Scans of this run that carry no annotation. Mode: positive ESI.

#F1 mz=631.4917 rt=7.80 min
Ion m/z | abundance %
180.0816 | 2
212.1093 | 2
313.2664 | 2
319.2151 | 15
320.2183 | 2
321.2317 | 3
352.3853 | 3
355.0627 | 2
356.0621 | 2
357.0648 | 1
371.0937 | 1
375.2401 | 3
376.2458 | 2
377.2561 | 1
474.3145 | 2
576.5018 | 1
618.6858 | 1
628.4923 | 1
629.3730 | 49
629.5024 | 6
629.5488 | 3
631.4904 | 100

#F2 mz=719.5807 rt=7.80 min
Ion m/z | abundance %
121.0415 | 1
195.0858 | 2
209.0595 | 1
393.2954 | 1
411.3580 | 1
495.2647 | 3
551.3425 | 2
607.3955 | 2
701.5858 | 2
716.4355 | 2
716.5844 | 3
717.5812 | 5
719.5814 | 100

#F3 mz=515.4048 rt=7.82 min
Ion m/z | abundance %
123.0165 | 2
206.1733 | 1
256.2498 | 8
257.2529 | 2
283.2521 | 10
317.1582 | 1
483.3759 | 67
484.3830 | 21
485.3833 | 3
501.3922 | 2
512.4078 | 2
512.5011 | 6
513.4197 | 2
513.5043 | 3
515.4042 | 100

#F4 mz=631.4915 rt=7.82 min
Ion m/z | abundance %
167.1227 | 1
180.0808 | 1
223.0463 | 2
313.2598 | 3
319.2138 | 13
320.2203 | 2
321.2277 | 2
324.3525 | 1
352.3844 | 2
355.0601 | 1
357.0602 | 2
375.2432 | 6
376.2522 | 2
377.2631 | 1
474.3111 | 3
475.3203 | 1
530.3760 | 2
531.3827 | 1
586.4348 | 2
587.4373 | 2
628.5050 | 1
629.3081 | 1
629.3737 | 48
629.4753 | 4
629.5051 | 4
629.5411 | 3
631.4911 | 100

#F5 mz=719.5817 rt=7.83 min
Ion m/z | abundance %
109.0733 | 3
159.0958 | 4
296.2415 | 4
308.2073 | 2
495.2593 | 3
551.3229 | 3
615.4852 | 2
701.5865 | 3
716.5626 | 5
717.3773 | 3
717.5591 | 13
719.5827 | 100

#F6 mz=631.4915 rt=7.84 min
Ion m/z | abundance %
107.0580 | 1
123.0164 | 1
167.1090 | 1
180.0829 | 1
197.0573 | 1
212.1076 | 1
263.1459 | 1
285.0001 | 1
313.2622 | 3
319.2119 | 16
320.2188 | 3
321.2327 | 2
324.3539 | 2
337.2606 | 1
352.3885 | 1
355.0679 | 1
356.0594 | 2
375.2445 | 10
376.2469 | 2
377.2601 | 1
411.3520 | 1
418.2501 | 1
432.3806 | 1
474.3096 | 6
475.3111 | 1
476.3114 | 1
530.3743 | 5
531.3717 | 3
586.4338 | 3
587.4320 | 1
618.6846 | 2
628.5042 | 2
629.3716 | 21
629.5079 | 4
631.4910 | 100

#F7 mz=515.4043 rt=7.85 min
Ion m/z | abundance %
123.0183 | 2
206.1724 | 3
228.2127 | 3
256.2504 | 18
257.2500 | 3
274.2589 | 2
283.2507 | 11
483.3764 | 65
484.3791 | 20
485.3886 | 4
494.4880 | 4
512.4055 | 2
512.5006 | 7
513.4246 | 5
513.5035 | 7
515.4041 | 100

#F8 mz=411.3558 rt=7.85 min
Ion m/z | abundance %
95.0565 | 7
97.0356 | 6
97.0725 | 6
105.0422 | 10
107.0574 | 15
109.0742 | 8
119.0577 | 14
135.0919 | 16
149.0717 | 10
149.1099 | 10
157.0786 | 11
159.0969 | 5
161.0717 | 10
161.1106 | 5
163.0887 | 18
163.1256 | 13
175.0912 | 24
177.1455 | 8
179.0508 | 8
185.1128 | 5
189.1086 | 6
215.1281 | 5
229.1442 | 6
237.0983 | 5
275.2641 | 10
368.3804 | 5
409.2042 | 7
411.3561 | 100

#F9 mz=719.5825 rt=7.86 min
Ion m/z | abundance %
197.0579 | 2
249.1347 | 2
551.3177 | 2
607.3928 | 3
663.4612 | 2
701.5867 | 4
716.5318 | 2
716.5773 | 2
716.6179 | 2
717.3777 | 3
717.4412 | 2
717.5577 | 6
717.5999 | 4
719.5807 | 100

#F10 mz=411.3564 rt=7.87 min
Ion m/z | abundance %
81.0385 | 5
95.0553 | 10
97.0379 | 5
107.0567 | 5
109.0366 | 5
109.0716 | 7
111.0883 | 4
119.0596 | 7
121.0766 | 9
123.0914 | 9
135.0934 | 12
147.0954 | 7
149.0722 | 4
149.1098 | 7
157.0808 | 4
159.0935 | 4
161.0751 | 14
163.0901 | 13
163.1280 | 8
175.0920 | 17
177.1447 | 5
179.0491 | 7
191.1598 | 4
195.0863 | 4
211.1292 | 4
223.0758 | 6
351.1691 | 5
409.2160 | 7
411.3553 | 100

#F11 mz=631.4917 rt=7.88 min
Ion m/z | abundance %
173.1320 | 2
180.0820 | 5
193.1013 | 5
212.1100 | 6
223.0495 | 3
284.9970 | 3
313.2659 | 3
318.2021 | 2
319.2137 | 40
320.2216 | 6
321.2241 | 3
322.2283 | 3
352.3923 | 5
355.0594 | 4
356.0555 | 3
359.0194 | 3
375.2441 | 7
376.2478 | 4
419.2379 | 2
474.3122 | 12
475.3116 | 6
530.3754 | 17
531.3775 | 3
586.4360 | 13
587.4396 | 6
610.4801 | 2
629.3730 | 6
629.4785 | 6
629.5385 | 8
631.4916 | 100

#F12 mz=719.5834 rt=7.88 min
Ion m/z | abundance %
179.0854 | 4
495.2639 | 6
549.4099 | 5
551.3281 | 5
607.3830 | 6
701.5903 | 11
716.5185 | 4
716.5916 | 8
717.3753 | 5
717.5720 | 25
719.5825 | 100

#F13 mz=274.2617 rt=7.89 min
Ion m/z | abundance %
70.0328 | 5
88.0447 | 6
100.0473 | 5
212.2235 | 6
254.2366 | 8
256.2495 | 13
274.2599 | 100

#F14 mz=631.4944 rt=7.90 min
Ion m/z | abundance %
152.0832 | 4
180.0851 | 9
212.1135 | 5
221.0934 | 4
284.9947 | 3
313.2665 | 5
319.2163 | 36
320.2177 | 6
324.3534 | 8
352.3876 | 4
355.0650 | 8
356.0636 | 3
362.1836 | 5
375.2431 | 15
418.2479 | 13
419.2421 | 4
433.3592 | 4
474.3091 | 41
475.3170 | 11
530.3755 | 35
531.3770 | 16
532.3778 | 5
586.4383 | 32
587.4407 | 10
588.4412 | 6
618.6860 | 3
628.5110 | 5
628.6091 | 4
629.3788 | 3
629.4757 | 8
629.5300 | 7
631.4910 | 100

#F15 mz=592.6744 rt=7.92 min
Ion m/z | abundance %
135.0917 | 2
310.2995 | 4
311.2917 | 2
312.3170 | 2
338.3310 | 2
531.4639 | 2
533.2585 | 3
589.4243 | 3
589.4723 | 4
590.4727 | 11
590.5457 | 2
592.6732 | 100

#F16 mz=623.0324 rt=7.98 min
Ion m/z | abundance %
269.9250 | 5
287.9355 | 6
289.9331 | 6
292.9124 | 4
329.9471 | 5
331.9449 | 12
351.9534 | 6
353.9499 | 5
373.9612 | 4
391.9653 | 4
393.9647 | 22
413.9708 | 13
415.9669 | 13
416.9549 | 4
455.9836 | 22
457.9790 | 5
475.9904 | 23
477.9862 | 36
540.0054 | 93
541.0085 | 11
558.0168 | 35
559.0187 | 4
620.7081 | 23
623.0316 | 100

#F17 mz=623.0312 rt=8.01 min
Ion m/z | abundance %
269.9233 | 6
287.9346 | 4
289.9308 | 9
290.9147 | 5
291.9256 | 4
311.9376 | 4
329.9489 | 6
331.9447 | 11
351.9527 | 9
353.9451 | 4
373.9556 | 5
391.9728 | 4
393.9633 | 22
413.9705 | 13
415.9660 | 13
455.9852 | 17
457.9772 | 5
475.9893 | 19
477.9844 | 37
540.0039 | 95
541.0098 | 10
558.0145 | 27
620.7086 | 21
623.0316 | 100

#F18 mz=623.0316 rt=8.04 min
Ion m/z | abundance %
204.9537 | 4
287.9375 | 7
289.9304 | 8
290.9173 | 4
291.9293 | 5
329.9499 | 4
331.9456 | 13
351.9510 | 6
352.9355 | 4
353.9474 | 5
373.9575 | 4
393.9646 | 21
413.9695 | 16
415.9684 | 16
455.9831 | 17
457.9794 | 8
475.9894 | 22
477.9863 | 35
478.9848 | 5
540.0041 | 97
541.0100 | 9
558.0162 | 27
559.0234 | 4
620.7065 | 25
623.0320 | 100

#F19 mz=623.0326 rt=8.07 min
Ion m/z | abundance %
125.9666 | 4
287.9348 | 4
289.9320 | 6
290.9142 | 4
331.9440 | 10
351.9512 | 9
353.9458 | 5
391.9699 | 4
393.9645 | 25
413.9706 | 14
415.9666 | 14
455.9827 | 17
457.9808 | 7
475.9898 | 23
477.9855 | 33
478.9859 | 4
540.0040 | 96
541.0080 | 12
558.0130 | 29
620.7053 | 22
623.0316 | 100

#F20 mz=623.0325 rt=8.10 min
Ion m/z | abundance %
269.9215 | 4
290.9164 | 4
311.9385 | 4
331.9435 | 10
351.9506 | 8
353.9464 | 4
373.9557 | 5
393.9630 | 18
395.9576 | 5
413.9699 | 10
415.9649 | 10
455.9817 | 13
457.9775 | 4
475.9892 | 17
477.9857 | 31
478.9825 | 4
540.0043 | 79
541.0070 | 6
558.0159 | 31
620.7119 | 28
623.0318 | 100

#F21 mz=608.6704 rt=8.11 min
Ion m/z | abundance %
282.3029 | 1
296.3210 | 20
297.3215 | 4
300.3174 | 2
324.3518 | 1
338.3674 | 1
352.3836 | 19
353.3887 | 5
354.3318 | 1
354.3882 | 1
356.3787 | 2
590.6585 | 6
591.6613 | 3
592.6717 | 1
605.3986 | 1
605.4653 | 1
606.4003 | 1
606.5895 | 1
606.6867 | 3
608.6697 | 100

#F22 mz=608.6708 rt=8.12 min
Ion m/z | abundance %
123.0898 | 1
132.9606 | 1
195.0819 | 1
197.0532 | 1
282.3002 | 1
296.3202 | 19
297.3232 | 3
298.3225 | 1
300.3119 | 2
331.1773 | 1
338.3593 | 1
352.3850 | 22
353.3902 | 5
356.3804 | 3
437.1959 | 1
590.6605 | 7
591.6634 | 3
605.3872 | 1
605.4390 | 1
605.4684 | 2
606.4524 | 1
606.5207 | 1
606.6573 | 2
606.6898 | 2
608.6708 | 100

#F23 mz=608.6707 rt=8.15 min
Ion m/z | abundance %
81.0379 | 1
133.0756 | 1
235.1165 | 1
237.0971 | 1
282.3029 | 1
296.3208 | 23
297.3248 | 4
300.3164 | 2
338.3690 | 2
352.3849 | 20
353.3893 | 6
354.3867 | 1
357.3861 | 1
437.2003 | 1
590.6607 | 8
591.6633 | 3
605.3970 | 1
605.4788 | 1
605.5353 | 1
606.3789 | 1
606.4850 | 1
606.5202 | 2
606.6939 | 2
608.6708 | 100

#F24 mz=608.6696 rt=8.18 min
Ion m/z | abundance %
64.9431 | 1
83.0563 | 1
237.0952 | 1
282.3040 | 3
296.3202 | 20
297.3253 | 5
300.3174 | 3
301.3268 | 1
324.2449 | 1
325.3586 | 1
352.3859 | 19
353.3876 | 4
354.3987 | 1
355.0663 | 1
356.3801 | 2
415.0365 | 1
590.6578 | 7
591.6609 | 6
592.6667 | 1
605.3620 | 1
605.4512 | 1
605.4781 | 1
606.3321 | 1
606.4139 | 1
606.4811 | 1
606.6489 | 1
606.6799 | 2
608.6700 | 100

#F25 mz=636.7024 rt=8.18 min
Ion m/z | abundance %
123.0163 | 2
212.1142 | 3
223.0753 | 2
225.0921 | 2
324.3525 | 14
325.3544 | 6
328.3492 | 1
352.2383 | 2
352.3846 | 17
353.3877 | 8
356.3813 | 2
357.3829 | 2
618.6953 | 4
619.6950 | 4
622.6148 | 1
633.4203 | 2
633.5054 | 5
634.5146 | 7
634.5922 | 2
634.7289 | 2
635.1404 | 3
636.7037 | 100

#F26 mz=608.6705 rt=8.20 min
Ion m/z | abundance %
123.0167 | 1
149.0226 | 1
167.0345 | 1
235.1164 | 1
237.0932 | 1
282.3032 | 1
283.3104 | 1
284.9993 | 1
296.3203 | 18
297.3239 | 4
298.3258 | 1
300.3172 | 3
306.2259 | 1
323.1372 | 1
324.3515 | 1
338.3704 | 1
352.3857 | 20
353.3896 | 4
355.0600 | 1
356.3787 | 4
357.3828 | 1
590.6611 | 6
591.6620 | 4
592.6745 | 1
605.4692 | 1
605.5081 | 1
606.4166 | 1
606.4515 | 1
606.5179 | 1
606.6617 | 1
608.6699 | 100

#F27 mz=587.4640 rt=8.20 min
Ion m/z | abundance %
331.2148 | 73
332.2179 | 9
514.4506 | 4
529.4158 | 4
558.0140 | 11
566.5480 | 5
584.5124 | 9
585.3374 | 5
585.4468 | 26
585.5219 | 15
587.4622 | 100

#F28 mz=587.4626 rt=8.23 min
Ion m/z | abundance %
123.0164 | 3
179.0505 | 4
331.2151 | 62
332.2171 | 6
558.0137 | 6
584.5834 | 6
585.3727 | 4
585.4444 | 23
585.5334 | 7
587.4634 | 100

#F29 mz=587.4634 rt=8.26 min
Ion m/z | abundance %
331.2128 | 65
332.2197 | 11
558.0169 | 5
584.5007 | 2
585.3870 | 2
585.4747 | 7
587.4641 | 100

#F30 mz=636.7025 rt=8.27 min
Ion m/z | abundance %
212.1106 | 3
296.3219 | 2
311.2774 | 3
324.3529 | 13
325.3565 | 4
352.2387 | 7
352.3846 | 13
353.3924 | 4
380.4171 | 2
618.6921 | 8
619.6996 | 5
633.4580 | 3
633.5121 | 4
634.4973 | 7
634.5333 | 5
636.7023 | 100

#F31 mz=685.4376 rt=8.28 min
Ion m/z | abundance %
685.4372 | 100

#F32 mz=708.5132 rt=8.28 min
Ion m/z | abundance %
439.1980 | 16
440.2014 | 3
495.2629 | 83
496.2659 | 24
497.2675 | 3
551.3274 | 91
552.3310 | 34
553.3320 | 6
554.3402 | 2
607.3908 | 100
608.3954 | 41
609.3996 | 8
663.4547 | 67
664.4587 | 40
665.4607 | 8
705.5991 | 6
706.5993 | 3
708.5167 | 2

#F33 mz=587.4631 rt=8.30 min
Ion m/z | abundance %
331.2148 | 78
332.2204 | 10
558.0154 | 4
584.4763 | 5
585.3129 | 5
585.4454 | 11
585.4810 | 10
587.4607 | 100

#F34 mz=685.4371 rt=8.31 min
Ion m/z | abundance %
685.4371 | 100

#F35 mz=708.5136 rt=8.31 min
Ion m/z | abundance %
383.1335 | 2
439.1986 | 17
440.2010 | 4
495.2628 | 89
496.2652 | 26
497.2694 | 5
551.3268 | 100
552.3312 | 32
553.3343 | 7
607.3902 | 95
608.3934 | 37
609.3967 | 9
663.4553 | 68
664.4576 | 31
665.4598 | 8
705.5969 | 3

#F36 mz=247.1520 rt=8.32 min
Ion m/z | abundance %
83.0293 | 4
107.0331 | 6
124.0612 | 100
125.0650 | 11
148.0647 | 18
165.0947 | 5

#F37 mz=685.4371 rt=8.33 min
Ion m/z | abundance %
685.4372 | 100

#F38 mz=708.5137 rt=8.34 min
Ion m/z | abundance %
383.1330 | 2
439.1978 | 15
440.2013 | 4
495.2629 | 79
496.2665 | 26
497.2695 | 4
551.3265 | 100
552.3297 | 38
553.3325 | 7
607.3908 | 89
608.3945 | 41
609.3965 | 8
663.4546 | 67
664.4570 | 33
665.4615 | 7

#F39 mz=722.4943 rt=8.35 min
Ion m/z | abundance %
439.1991 | 3
495.2625 | 14
496.2663 | 4
551.3262 | 14
552.3295 | 6
607.3897 | 13
608.3936 | 6
663.4539 | 8
664.4559 | 4
685.4368 | 100
686.4399 | 29

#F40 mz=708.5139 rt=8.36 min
Ion m/z | abundance %
383.1353 | 3
439.1986 | 19
440.2019 | 5
495.2634 | 99
496.2671 | 30
497.2680 | 7
551.3270 | 100
552.3301 | 37
553.3327 | 8
607.3910 | 87
608.3936 | 39
609.3990 | 8
663.4534 | 64
664.4578 | 30
665.4614 | 7

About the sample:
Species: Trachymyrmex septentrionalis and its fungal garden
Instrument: impact HD
Study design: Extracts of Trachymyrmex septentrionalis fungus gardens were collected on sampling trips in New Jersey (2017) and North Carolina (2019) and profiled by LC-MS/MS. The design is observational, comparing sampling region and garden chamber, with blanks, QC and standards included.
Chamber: top
Material: fungus garden
Extract: dichloromethane:methanol 2:1
Latitude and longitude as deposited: 34.70 N, 78.62 W
Dataset: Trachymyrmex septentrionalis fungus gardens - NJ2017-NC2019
